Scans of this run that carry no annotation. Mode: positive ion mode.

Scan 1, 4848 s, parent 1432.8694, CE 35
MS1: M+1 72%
mz_array <- c(1392.6841, 1188.4913, 694.0670)
intensity_array <- c(999, 332, 330)

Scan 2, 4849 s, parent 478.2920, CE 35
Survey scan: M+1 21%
mz_array <- c(460.2262, 337.2992, 417.2558)
intensity_array <- c(999, 492, 44)

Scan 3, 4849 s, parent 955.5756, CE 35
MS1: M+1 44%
mz_array <- c(478.2473, 460.1728)
intensity_array <- c(999, 174)

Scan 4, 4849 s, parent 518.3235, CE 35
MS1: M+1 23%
mz_array <- c(500.4819, 184.0719)
intensity_array <- c(999, 156)

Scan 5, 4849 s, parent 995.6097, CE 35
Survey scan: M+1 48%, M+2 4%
mz_array <- c(935.7559, 834.9020, 518.3381, 936.8693, 822.9355, 864.3994, 916.8175, 921.1755, 977.7949, 833.6873, 872.6011, 981.4968, 868.7975, 934.5137, 380.4274, 648.0666, 751.2229, 557.3514)
intensity_array <- c(999, 989, 949, 889, 641, 625, 599, 538, 485, 484, 402, 372, 308, 271, 262, 244, 231, 154)

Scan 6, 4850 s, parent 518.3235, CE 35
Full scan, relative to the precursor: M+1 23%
mz_array <- c(501.3835, 502.4024, 184.0846)
intensity_array <- c(999, 227, 121)

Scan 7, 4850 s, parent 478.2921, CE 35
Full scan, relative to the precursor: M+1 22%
mz_array <- c(460.2370, 337.3008, 417.2252)
intensity_array <- c(999, 477, 57)

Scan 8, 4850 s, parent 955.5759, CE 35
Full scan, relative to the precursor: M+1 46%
mz_array <- c(478.2951, 460.3267, 337.3121)
intensity_array <- c(999, 146, 67)

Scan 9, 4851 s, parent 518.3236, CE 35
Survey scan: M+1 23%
mz_array <- c(500.4228, 184.0779)
intensity_array <- c(999, 156)

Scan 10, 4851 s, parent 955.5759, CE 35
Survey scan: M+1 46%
mz_array <- c(478.2543, 460.2446, 337.3818)
intensity_array <- c(999, 125, 75)

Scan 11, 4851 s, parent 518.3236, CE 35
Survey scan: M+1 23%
mz_array <- c(501.3975, 502.5071, 183.9912)
intensity_array <- c(999, 126, 101)

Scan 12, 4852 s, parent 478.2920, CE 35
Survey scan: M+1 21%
mz_array <- c(460.2953, 337.3372, 417.1210)
intensity_array <- c(999, 480, 60)

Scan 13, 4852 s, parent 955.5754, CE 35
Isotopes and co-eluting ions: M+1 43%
mz_array <- c(478.3040, 460.1970, 337.3292)
intensity_array <- c(999, 159, 93)

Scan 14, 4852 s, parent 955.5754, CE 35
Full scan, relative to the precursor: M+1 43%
mz_array <- c(478.2397, 479.3118, 460.2296, 337.2648, 461.2523, 781.9103)
intensity_array <- c(999, 218, 175, 116, 69, 51)

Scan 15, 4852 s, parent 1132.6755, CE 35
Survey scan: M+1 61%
mz_array <- c(648.4633, 1064.1749, 856.6284, 718.3318, 768.6198, 1073.8700, 745.7597)
intensity_array <- c(999, 552, 440, 343, 289, 270, 149)

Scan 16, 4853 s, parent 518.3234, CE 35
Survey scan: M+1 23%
mz_array <- c(501.3865, 502.4219, 183.9893)
intensity_array <- c(999, 128, 124)

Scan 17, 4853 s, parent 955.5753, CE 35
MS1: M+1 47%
mz_array <- c(478.2316, 460.2958, 479.3534, 337.2938, 461.3176)
intensity_array <- c(999, 206, 171, 71, 56)

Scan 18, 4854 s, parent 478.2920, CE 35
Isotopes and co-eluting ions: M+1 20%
mz_array <- c(461.2219, 462.3551, 338.3950, 339.3547)
intensity_array <- c(999, 846, 486, 281)

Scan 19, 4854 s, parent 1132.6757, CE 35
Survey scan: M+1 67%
mz_array <- c(897.5841, 553.2057, 850.6617, 1073.5247, 894.6705, 639.2422, 405.2476, 1069.6117, 1079.7104, 971.8329, 1114.2991, 849.6838, 949.1461, 1115.0596)
intensity_array <- c(999, 928, 773, 745, 744, 627, 564, 444, 439, 325, 317, 230, 182, 110)

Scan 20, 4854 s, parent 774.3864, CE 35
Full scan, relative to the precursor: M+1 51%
mz_array <- c(513.3771, 512.3078, 366.1640, 365.0709, 410.2876, 338.2210, 411.2221, 337.2261, 495.2515, 263.1824)
intensity_array <- c(999, 754, 273, 235, 205, 108, 87, 65, 63, 43)

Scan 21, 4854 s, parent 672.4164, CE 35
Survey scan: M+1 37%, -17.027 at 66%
mz_array <- c(509.6881, 655.7352, 654.9641, 373.6902, 331.1526, 637.3570, 492.0546, 359.1449, 514.5615, 621.4079)
intensity_array <- c(999, 512, 437, 405, 310, 299, 298, 231, 216, 185)

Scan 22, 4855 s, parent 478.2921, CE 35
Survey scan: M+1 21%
mz_array <- c(462.3118, 339.3947, 461.3988, 338.3428, 337.3380, 460.3072)
intensity_array <- c(999, 387, 224, 173, 113, 56)

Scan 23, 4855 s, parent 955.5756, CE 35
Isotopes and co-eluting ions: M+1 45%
mz_array <- c(479.2412, 478.2393, 480.2336, 338.1156, 885.6006, 874.8359, 461.2651, 679.3827, 769.4792, 882.5837, 929.3215, 707.6583, 786.3342)
intensity_array <- c(999, 893, 604, 186, 171, 166, 128, 79, 70, 61, 56, 46, 41)

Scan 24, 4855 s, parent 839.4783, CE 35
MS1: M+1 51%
mz_array <- c(423.2752, 581.3272, 659.1607, 803.2313, 599.4029, 676.5924, 658.2343, 641.6884, 674.2434, 812.4337, 821.3636, 490.0967, 781.0322, 788.1718, 585.3417, 594.1174, 820.4744, 810.2695)
intensity_array <- c(999, 658, 335, 237, 163, 160, 155, 148, 144, 138, 128, 116, 101, 72, 70, 61, 58, 54)

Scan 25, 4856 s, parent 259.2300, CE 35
mz_array <- c(127.0642, 241.3215, 117.9324, 165.1443)
intensity_array <- c(999, 841, 503, 452)

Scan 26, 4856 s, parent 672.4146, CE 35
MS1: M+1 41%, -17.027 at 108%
mz_array <- c(654.4634, 653.5688, 655.5667, 637.4383, 412.4150, 590.1039, 558.8503, 492.4130, 606.5794, 636.2342, 333.2516, 272.1735, 525.9651, 331.2741, 431.3781, 642.0704, 557.2562, 500.3162)
intensity_array <- c(999, 879, 835, 831, 629, 553, 368, 365, 342, 286, 279, 275, 268, 262, 255, 243, 241, 231)

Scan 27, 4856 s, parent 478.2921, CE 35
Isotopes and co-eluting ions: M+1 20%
mz_array <- c(462.3504, 339.3190, 461.1470, 338.3413, 337.3439)
intensity_array <- c(999, 340, 337, 189, 133)

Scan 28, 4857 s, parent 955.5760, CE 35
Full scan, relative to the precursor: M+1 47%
mz_array <- c(479.5082, 478.3657, 480.4095, 938.7288, 771.0983, 462.1232, 461.1353, 338.3003, 460.3064, 898.1976, 906.4272, 844.6974, 859.2145, 731.5005, 648.0659, 809.4238, 907.8179, 781.5730)
intensity_array <- c(999, 976, 561, 521, 273, 268, 193, 188, 187, 169, 107, 99, 93, 73, 71, 54, 50, 40)

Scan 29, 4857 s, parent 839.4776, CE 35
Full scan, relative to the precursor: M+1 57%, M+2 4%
mz_array <- c(581.7036, 423.3719, 786.1105, 445.3815, 290.2615, 405.0896, 348.2615, 459.3593, 405.8771)
intensity_array <- c(999, 627, 265, 234, 223, 154, 135, 86, 79)

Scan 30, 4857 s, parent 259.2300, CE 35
mz_array <- c(241.1450, 203.2408, 83.0686, 217.9625)
intensity_array <- c(999, 237, 168, 126)

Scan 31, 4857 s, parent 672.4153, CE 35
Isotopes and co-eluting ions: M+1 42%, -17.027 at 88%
mz_array <- c(637.0009, 655.3166, 493.2545, 654.6566, 492.3657, 612.9594, 593.9368, 509.6762, 653.6785, 431.2487, 507.5172, 313.1921, 541.1946, 357.1277, 424.8693, 611.3833)
intensity_array <- c(999, 709, 643, 548, 430, 330, 315, 307, 307, 306, 211, 199, 178, 94, 68, 51)

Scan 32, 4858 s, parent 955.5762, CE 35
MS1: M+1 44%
mz_array <- c(478.2562, 479.1422, 480.3006, 939.3237, 338.2977, 929.3171, 462.3081, 908.3776, 814.6799, 940.0598, 713.4188, 459.9048, 759.3271, 619.1462, 537.5790, 897.3304)
intensity_array <- c(999, 793, 658, 449, 229, 205, 170, 170, 157, 119, 114, 69, 61, 58, 50, 42)

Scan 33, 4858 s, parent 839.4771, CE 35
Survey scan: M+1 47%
mz_array <- c(581.4494, 423.3340, 405.4298, 599.3809, 431.4153, 362.4289, 821.2107, 463.6706, 659.3301, 738.6192, 575.9156, 285.2623, 483.1407, 612.6098, 403.6523, 548.7828, 641.2218, 455.3895)
intensity_array <- c(999, 541, 326, 162, 92, 80, 78, 63, 62, 60, 59, 58, 53, 52, 48, 47, 47, 45)

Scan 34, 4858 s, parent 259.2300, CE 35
mz_array <- c(241.1467, 231.1874, 241.9411, 158.8323, 228.1066, 230.0764, 162.8193, 171.2136, 195.1668, 249.8424, 166.8095, 203.1067, 183.9563)
intensity_array <- c(999, 911, 435, 354, 283, 233, 174, 128, 88, 76, 69, 63, 50)

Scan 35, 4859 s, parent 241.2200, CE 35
mz_array <- c(223.1205, 205.1874, 171.0659, 157.0766)
intensity_array <- c(999, 199, 60, 49)

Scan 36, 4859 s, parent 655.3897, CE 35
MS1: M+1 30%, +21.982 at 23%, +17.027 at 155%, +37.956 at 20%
mz_array <- c(637.3712, 615.8535, 643.7874, 596.2874, 580.3474, 636.6213, 583.8797, 604.3046, 647.1591, 297.2241, 612.9090, 582.4728, 507.2156, 387.4526, 524.2838, 250.0065, 553.5291, 523.5187)
intensity_array <- c(999, 820, 774, 727, 647, 646, 571, 412, 388, 333, 333, 314, 290, 250, 243, 227, 219, 182)

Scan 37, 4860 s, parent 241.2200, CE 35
mz_array <- c(223.1315, 205.1987, 157.0078, 171.0637, 185.1260)
intensity_array <- c(999, 122, 68, 59, 56)

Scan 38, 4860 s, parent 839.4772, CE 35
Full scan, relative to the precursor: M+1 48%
mz_array <- c(582.6954, 581.2774, 600.1331, 582.0458, 423.9510, 821.5355, 822.8088, 676.7790, 691.1595, 698.6957, 763.9266, 345.1195, 677.7693, 483.4171, 830.1620, 675.7686, 779.3127, 600.8054)
intensity_array <- c(999, 973, 530, 518, 459, 455, 364, 330, 329, 223, 222, 217, 192, 176, 136, 127, 121, 119)

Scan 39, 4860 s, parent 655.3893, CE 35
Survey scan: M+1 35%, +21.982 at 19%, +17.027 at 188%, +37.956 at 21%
mz_array <- c(524.3508, 611.5289, 637.2834, 596.3878, 537.7277, 619.1920, 620.2255, 502.2001, 581.7720, 394.2833, 471.2509, 235.7368, 410.4044, 496.3182, 396.2349, 580.2274, 293.1861, 605.3699)
intensity_array <- c(999, 960, 948, 890, 699, 620, 560, 545, 545, 510, 494, 440, 385, 385, 268, 220, 208, 133)

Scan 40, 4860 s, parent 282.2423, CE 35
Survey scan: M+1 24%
mz_array <- c(264.1675, 135.9426, 225.1539, 266.8577, 121.8625, 131.9373, 268.2504, 108.9210, 150.1060, 150.9099, 238.1799, 240.2012, 142.1724, 120.1255, 219.1431)
intensity_array <- c(999, 875, 819, 632, 594, 505, 500, 419, 408, 326, 302, 284, 183, 182, 148)

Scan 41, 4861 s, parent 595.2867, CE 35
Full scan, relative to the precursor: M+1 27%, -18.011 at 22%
mz_array <- c(335.3340, 336.3961, 578.0236, 262.1415, 478.1210, 577.0964, 586.7728, 560.2704, 497.0031, 426.3002, 552.1959, 244.1233, 316.9594, 491.4628, 569.9199, 260.9124, 302.9154, 355.3459)
intensity_array <- c(999, 879, 663, 544, 439, 412, 324, 233, 223, 221, 184, 157, 153, 148, 134, 126, 117, 116)

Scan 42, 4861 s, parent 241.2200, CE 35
mz_array <- c(223.0905, 205.2034, 156.9596, 185.1084, 171.0380)
intensity_array <- c(999, 233, 61, 52, 50)

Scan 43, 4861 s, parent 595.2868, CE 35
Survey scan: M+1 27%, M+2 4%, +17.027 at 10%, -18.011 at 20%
mz_array <- c(582.7891, 549.4815, 577.1245, 521.1971, 500.1991, 479.3635, 548.5959, 559.4043, 387.1917, 481.6613, 282.0853, 546.7084, 458.8113, 527.1176, 266.8870, 322.4018, 462.8777, 489.9523)
intensity_array <- c(999, 384, 382, 359, 327, 257, 246, 212, 172, 167, 160, 159, 156, 121, 104, 101, 92, 86)

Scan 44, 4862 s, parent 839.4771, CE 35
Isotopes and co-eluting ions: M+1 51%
mz_array <- c(582.5009, 424.4006, 423.4338, 512.3966, 724.2191, 502.9929, 797.3542, 366.0378, 787.8011, 500.6659, 722.6636, 578.3524, 822.3354, 405.3920, 640.6201)
intensity_array <- c(999, 384, 350, 283, 247, 239, 203, 154, 148, 138, 113, 105, 90, 86, 81)

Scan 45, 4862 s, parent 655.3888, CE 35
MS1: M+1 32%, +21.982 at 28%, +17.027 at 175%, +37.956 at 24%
mz_array <- c(637.6230, 636.9655, 580.3255, 633.4262, 598.5604, 569.2232, 581.0278, 597.4968, 639.0872, 410.0839, 437.4021, 399.9031, 643.4305, 646.0632, 619.5437, 617.4457, 529.6890, 538.2615)
intensity_array <- c(999, 855, 573, 565, 478, 472, 359, 344, 321, 312, 274, 269, 257, 247, 243, 239, 219, 217)

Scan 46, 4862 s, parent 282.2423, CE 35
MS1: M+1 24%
mz_array <- c(263.9757, 190.2451, 166.1120, 224.0802, 237.2071, 135.8767, 208.1856, 222.9322, 143.9936, 233.1736, 253.9388, 210.2270, 103.0960, 215.1836, 246.0390, 268.1418)
intensity_array <- c(999, 608, 565, 532, 508, 410, 407, 302, 289, 192, 175, 142, 131, 125, 97, 97)

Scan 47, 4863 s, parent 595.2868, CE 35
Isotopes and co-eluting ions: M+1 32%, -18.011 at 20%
mz_array <- c(335.3184, 577.3665, 559.2219, 303.2413, 261.2117, 478.3287, 576.5012, 317.3132, 426.2897, 567.0511, 330.8780, 243.2949, 432.9084, 398.1230)
intensity_array <- c(999, 256, 146, 131, 106, 102, 85, 82, 69, 66, 58, 48, 47, 44)

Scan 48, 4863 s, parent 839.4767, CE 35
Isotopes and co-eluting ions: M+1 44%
mz_array <- c(582.3986, 424.4651, 581.3989, 423.2216, 824.1139, 821.6917, 481.6744, 600.4484, 660.1313, 405.4337, 432.3301, 641.4567, 274.3142, 580.1970, 406.3335, 598.5739, 642.5881, 593.5369)
intensity_array <- c(999, 541, 477, 330, 282, 231, 190, 186, 183, 170, 170, 170, 150, 116, 113, 104, 86, 83)

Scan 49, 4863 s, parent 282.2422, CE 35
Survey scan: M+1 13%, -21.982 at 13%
mz_array <- c(264.2827, 135.8963, 251.1637, 246.1855, 194.0558, 166.9734, 226.1877, 171.0043, 254.2455, 150.0820, 208.1474, 236.1983, 164.2045)
intensity_array <- c(999, 230, 173, 111, 88, 88, 84, 66, 64, 59, 55, 46, 44)

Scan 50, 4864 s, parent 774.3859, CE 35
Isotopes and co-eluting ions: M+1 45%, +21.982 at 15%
mz_array <- c(512.2441, 365.1729, 347.2614, 337.2265, 410.2237, 713.4298, 756.2847, 263.1640)
intensity_array <- c(999, 417, 76, 75, 64, 55, 44, 42)

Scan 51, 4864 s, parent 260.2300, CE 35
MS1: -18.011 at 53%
mz_array <- c(243.1037, 147.0101, 214.0358, 100.0495, 232.2759, 177.0176, 151.9960, 184.0179, 250.7213, 152.9723, 182.0063, 200.0977, 189.9947, 219.1522)
intensity_array <- c(999, 522, 490, 290, 228, 214, 205, 175, 173, 135, 118, 114, 108, 92)

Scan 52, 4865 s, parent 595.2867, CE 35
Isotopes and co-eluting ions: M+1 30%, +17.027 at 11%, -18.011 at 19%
mz_array <- c(335.2755, 577.4018, 559.3368, 331.2288, 576.4643, 572.5189, 579.9337, 586.0763, 259.9843, 478.3825, 261.1533, 354.3022)
intensity_array <- c(999, 281, 168, 101, 100, 80, 71, 68, 55, 53, 52, 44)

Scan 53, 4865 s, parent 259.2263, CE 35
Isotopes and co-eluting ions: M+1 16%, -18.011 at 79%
mz_array <- c(242.0270, 243.1964, 146.9981, 132.0615, 129.0907, 231.9576, 185.0151)
intensity_array <- c(999, 323, 230, 184, 140, 100, 73)

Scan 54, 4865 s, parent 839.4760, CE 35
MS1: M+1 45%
mz_array <- c(716.1423, 629.5618, 563.6152, 805.7341, 755.2601, 480.1763, 823.6829, 424.5065, 581.5980, 403.0625, 407.2457, 567.7319, 637.7177, 450.3397)
intensity_array <- c(999, 876, 673, 503, 471, 226, 217, 177, 159, 147, 126, 102, 98, 94)

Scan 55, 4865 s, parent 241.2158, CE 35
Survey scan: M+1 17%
mz_array <- c(224.1422, 206.1629, 172.0314, 225.0085, 158.0176)
intensity_array <- c(999, 196, 60, 51, 43)

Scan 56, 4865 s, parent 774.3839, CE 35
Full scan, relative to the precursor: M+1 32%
mz_array <- c(512.2612, 365.0938, 410.2693, 756.3987, 263.0633, 494.0447, 735.6792, 712.1983, 337.0193)
intensity_array <- c(999, 347, 248, 133, 114, 82, 81, 61, 51)

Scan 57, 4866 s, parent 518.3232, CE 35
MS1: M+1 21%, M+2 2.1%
mz_array <- c(500.3661, 501.5104, 183.9901)
intensity_array <- c(999, 717, 200)

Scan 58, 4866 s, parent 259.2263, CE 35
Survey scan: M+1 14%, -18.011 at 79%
mz_array <- c(242.0697, 147.1689, 225.2647, 149.9096, 189.0936, 204.1785, 243.1879)
intensity_array <- c(999, 680, 586, 190, 174, 169, 115)

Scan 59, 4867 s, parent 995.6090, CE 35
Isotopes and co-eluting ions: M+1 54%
mz_array <- c(892.1958, 933.2959, 905.2415, 952.7599, 628.4181, 936.0730, 977.6846, 987.2908, 356.3535, 959.6914, 798.3962, 610.1133, 452.3301, 864.5215, 765.7084, 833.4524, 519.2742, 924.6289)
intensity_array <- c(999, 519, 511, 494, 417, 404, 310, 237, 224, 224, 220, 215, 181, 169, 155, 118, 94, 84)

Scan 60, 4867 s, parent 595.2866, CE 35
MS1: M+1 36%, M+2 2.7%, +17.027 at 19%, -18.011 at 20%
mz_array <- c(331.0551, 478.2838, 336.3125, 261.9413, 578.4693, 466.6900, 317.2008, 480.0902, 302.9415, 577.0203, 497.4312, 371.1937, 476.7338, 216.8979, 430.2563, 355.4206, 289.1607, 383.3726)
intensity_array <- c(999, 975, 660, 575, 520, 412, 359, 338, 329, 297, 294, 280, 279, 270, 264, 261, 227, 222)

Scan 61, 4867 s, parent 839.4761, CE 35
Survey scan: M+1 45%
mz_array <- c(629.4890, 582.6650, 563.6524, 658.6702, 583.4673, 424.2780, 407.3898, 425.4434, 709.5518, 472.5524, 797.0961, 794.3335, 714.4050, 523.3762, 371.0618, 661.1671, 305.3196, 601.3225)
intensity_array <- c(999, 319, 230, 219, 178, 82, 79, 73, 70, 61, 59, 56, 54, 49, 48, 46, 45, 42)

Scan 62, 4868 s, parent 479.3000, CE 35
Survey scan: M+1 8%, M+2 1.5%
mz_array <- c(461.4026, 338.3948, 460.7907)
intensity_array <- c(999, 480, 200)

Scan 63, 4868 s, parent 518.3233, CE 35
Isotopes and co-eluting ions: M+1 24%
mz_array <- c(501.4088, 500.4405, 184.0038)
intensity_array <- c(999, 520, 144)

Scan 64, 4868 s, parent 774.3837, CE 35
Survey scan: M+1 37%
mz_array <- c(512.1974, 365.1501, 410.2667, 337.1965, 347.1515, 713.4130, 494.3298)
intensity_array <- c(999, 308, 172, 124, 47, 42, 42)

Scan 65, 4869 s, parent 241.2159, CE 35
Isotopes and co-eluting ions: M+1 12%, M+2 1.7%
mz_array <- c(224.1673, 206.1436, 186.0199, 171.9619, 158.0433)
intensity_array <- c(999, 198, 65, 46, 44)

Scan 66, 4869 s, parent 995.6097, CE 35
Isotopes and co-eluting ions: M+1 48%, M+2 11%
mz_array <- c(977.5215, 863.9207, 725.6626, 955.0846, 561.3615, 952.8781, 789.5691, 610.5176, 840.7540, 806.5649, 912.0024, 600.2593, 901.0250, 705.6726, 323.0670, 505.4196, 934.5074, 635.3586)
intensity_array <- c(999, 660, 652, 567, 467, 360, 327, 278, 267, 264, 253, 242, 219, 161, 148, 121, 108, 101)

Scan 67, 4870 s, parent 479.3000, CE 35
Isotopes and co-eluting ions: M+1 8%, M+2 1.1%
mz_array <- c(461.2449, 460.2555, 337.3464, 418.2041)
intensity_array <- c(999, 209, 177, 53)

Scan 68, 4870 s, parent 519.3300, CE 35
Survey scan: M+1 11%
mz_array <- c(501.4901, 500.4361, 184.1736, 227.0451)
intensity_array <- c(999, 659, 192, 54)

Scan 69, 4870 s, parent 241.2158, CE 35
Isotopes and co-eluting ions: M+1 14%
mz_array <- c(224.1211, 206.1759, 225.2742, 158.0493, 171.9852, 196.0585)
intensity_array <- c(999, 221, 109, 60, 57, 45)

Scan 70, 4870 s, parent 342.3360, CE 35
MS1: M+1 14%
mz_array <- c(283.3508, 324.2847)
intensity_array <- c(999, 125)

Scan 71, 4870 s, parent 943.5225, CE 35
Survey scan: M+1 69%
mz_array <- c(910.7193, 925.7524, 816.1047, 900.4235, 885.3552, 669.3167, 877.4074, 665.3121, 830.6766, 781.7790, 522.2228, 763.5707, 592.4094, 717.4110, 764.6463, 907.9787, 726.8605, 868.0515)
intensity_array <- c(999, 878, 600, 540, 439, 412, 390, 383, 349, 340, 285, 251, 245, 232, 222, 203, 188, 181)

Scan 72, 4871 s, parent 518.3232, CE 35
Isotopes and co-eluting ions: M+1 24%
mz_array <- c(500.4042, 184.0788)
intensity_array <- c(999, 165)

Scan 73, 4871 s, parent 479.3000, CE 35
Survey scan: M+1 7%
mz_array <- c(461.2303, 338.4066, 460.2636, 337.3079, 418.1824)
intensity_array <- c(999, 467, 284, 173, 63)

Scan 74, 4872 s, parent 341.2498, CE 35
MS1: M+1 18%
mz_array <- c(323.2416, 247.2234)
intensity_array <- c(999, 43)

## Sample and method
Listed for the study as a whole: food metagenome, blank sample
Acquired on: LTQ-FT (Thermo Fisher Scientific)
Sample: food: Natto; organism: food metagenome
Study: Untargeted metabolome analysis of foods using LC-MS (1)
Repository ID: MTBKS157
